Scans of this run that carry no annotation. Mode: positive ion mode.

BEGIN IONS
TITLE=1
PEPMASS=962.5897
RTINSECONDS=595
681.3429 6
682.3486 1
683.3604 7
684.3657 2
736.5348 1
799.5379 2
962.5898 100
END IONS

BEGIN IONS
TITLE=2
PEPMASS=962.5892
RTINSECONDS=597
681.3491 7
682.3538 3
683.3478 3
736.5373 11
737.5396 6
738.5411 2
799.5244 2
962.5908 100
END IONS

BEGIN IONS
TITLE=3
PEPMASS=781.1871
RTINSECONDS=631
146.9805 6
184.0719 62
185.0743 4
285.0092 3
301.0621 3
355.0679 7
357.0710 5
597.4828 4
721.4797 4
781.1887 100
END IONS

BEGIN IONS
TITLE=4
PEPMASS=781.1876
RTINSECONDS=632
146.9805 5
184.0726 100
185.0739 3
284.8116 5
545.3798 4
575.5076 5
597.4902 9
598.4872 4
721.4742 6
781.1870 14
END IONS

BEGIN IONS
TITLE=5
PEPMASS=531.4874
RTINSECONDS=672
531.3944 8
531.4850 100
END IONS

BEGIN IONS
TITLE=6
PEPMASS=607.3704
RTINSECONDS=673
80.9487 31
158.9628 9
411.3439 14
433.3320 10
549.4132 100
550.4136 35
551.4149 9
END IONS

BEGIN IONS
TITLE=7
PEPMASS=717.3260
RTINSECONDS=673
299.2221 8
411.3509 11
412.3539 3
433.3302 5
549.4127 100
550.4160 49
551.4166 4
715.5110 5
END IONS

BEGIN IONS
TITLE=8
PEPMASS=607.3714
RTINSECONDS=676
80.9477 24
271.1900 6
299.2196 9
321.2028 6
355.2864 6
439.3817 10
549.4139 100
550.4164 33
551.4114 6
605.3846 5
END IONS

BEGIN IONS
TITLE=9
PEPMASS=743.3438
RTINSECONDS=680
271.1904 6
293.1703 5
465.3940 6
487.3748 3
575.4284 100
576.4317 37
577.4317 10
599.5055 14
600.5109 6
END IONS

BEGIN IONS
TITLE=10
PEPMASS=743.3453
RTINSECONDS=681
383.3149 3
465.4006 5
487.3765 5
575.4263 100
576.4332 46
577.4388 6
599.5046 13
600.5085 12
601.4473 5
END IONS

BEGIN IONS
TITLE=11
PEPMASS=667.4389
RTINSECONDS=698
90.9769 7
158.9615 8
651.4413 11
651.7701 10
667.4424 100
END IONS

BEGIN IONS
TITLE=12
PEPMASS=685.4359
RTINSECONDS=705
685.4354 100
END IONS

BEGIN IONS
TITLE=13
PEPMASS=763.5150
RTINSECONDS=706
101.0714 100
102.0731 5
120.9649 8
164.0066 6
599.5057 7
603.4542 5
621.4837 11
719.4713 4
725.3768 6
END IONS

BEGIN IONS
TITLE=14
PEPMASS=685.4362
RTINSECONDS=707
685.4360 100
END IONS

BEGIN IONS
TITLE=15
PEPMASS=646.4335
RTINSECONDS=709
271.1855 4
299.2164 8
383.3113 5
467.4130 15
577.4429 100
578.4485 34
579.4525 8
END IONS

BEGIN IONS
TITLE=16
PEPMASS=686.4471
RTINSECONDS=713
80.9461 5
158.9642 5
603.4640 5
629.4739 17
630.4720 5
670.7901 6
671.1053 6
671.4396 4
686.4467 100
END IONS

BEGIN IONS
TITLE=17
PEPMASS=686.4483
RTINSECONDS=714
80.9495 7
539.3570 5
603.4495 8
629.4739 20
630.4702 8
686.4472 100
END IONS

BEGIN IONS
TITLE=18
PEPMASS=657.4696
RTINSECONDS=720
90.9763 5
567.4407 5
589.4813 100
590.4843 35
591.4618 21
592.4625 5
655.4276 4
655.4901 45
END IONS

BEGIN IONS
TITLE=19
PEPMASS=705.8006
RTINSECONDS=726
226.9491 7
293.2047 12
321.2455 11
587.4648 6
641.5070 23
642.5083 6
690.1244 7
690.4699 9
703.5464 85
705.7976 100
END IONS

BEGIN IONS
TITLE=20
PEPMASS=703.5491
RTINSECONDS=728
293.2097 6
321.2366 10
322.2411 4
447.3082 9
448.3106 5
587.4691 4
615.4980 4
690.4781 3
701.5394 5
703.5479 100
END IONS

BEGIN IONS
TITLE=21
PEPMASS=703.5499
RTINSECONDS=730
226.9492 3
293.2112 4
321.2406 14
322.2394 5
383.3129 4
447.3038 11
615.4931 8
616.5016 3
701.5308 5
703.5489 100
END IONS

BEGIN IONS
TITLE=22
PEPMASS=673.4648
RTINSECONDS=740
327.2529 5
411.3488 3
461.3583 4
467.4141 6
489.3953 5
603.5046 5
604.5122 3
605.4771 100
606.4779 45
607.4780 10
END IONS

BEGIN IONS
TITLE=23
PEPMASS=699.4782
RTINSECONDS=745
90.9782 4
327.2521 6
437.3674 5
493.4254 6
515.4117 4
629.5167 5
631.4901 100
632.4951 33
633.4896 12
END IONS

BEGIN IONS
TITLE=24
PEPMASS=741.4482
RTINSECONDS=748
327.2518 6
345.1853 8
495.4384 10
517.4193 6
605.4754 100
606.4767 52
607.4809 10
631.4930 11
632.4895 8
671.4322 10
END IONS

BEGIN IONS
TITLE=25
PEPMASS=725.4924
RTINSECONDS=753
355.2849 6
377.2706 5
547.4733 6
591.4699 5
591.5037 9
592.5088 4
657.5064 100
658.5096 44
659.5114 11
725.4859 8
END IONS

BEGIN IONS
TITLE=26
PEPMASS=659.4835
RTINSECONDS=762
90.9777 7
591.4939 100
592.4991 40
593.5094 4
657.5107 14
END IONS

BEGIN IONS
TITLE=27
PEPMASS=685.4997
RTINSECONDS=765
90.9746 6
313.2722 4
339.2896 5
617.5103 100
618.5162 55
619.4867 13
620.4880 5
683.5198 4
END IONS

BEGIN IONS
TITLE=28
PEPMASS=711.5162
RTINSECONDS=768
643.5285 100
644.5292 49
645.5283 15
646.5142 5
709.5347 13
END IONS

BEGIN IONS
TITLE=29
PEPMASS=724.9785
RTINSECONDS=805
582.0165 9
681.9525 8
683.9528 8
701.9615 100
702.9658 19
703.9614 46
704.9641 7
711.9573 32
713.9587 10
724.9758 8
END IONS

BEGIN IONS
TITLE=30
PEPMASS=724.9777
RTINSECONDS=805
582.0133 6
681.9528 10
683.9547 6
701.9614 100
702.9633 16
703.9620 39
711.9565 29
712.9611 5
713.9568 13
724.9761 6
END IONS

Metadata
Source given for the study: food metagenome
Instrument: maXis
Method: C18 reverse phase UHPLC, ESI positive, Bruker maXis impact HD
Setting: solid material, frozen
Material: White_potato_from_fresh_mashed_made_with_milk
Food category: food_source_complex
Extract: ethanol-water (19:1)
Title: GFOP - Food - Beverage - Data set 1
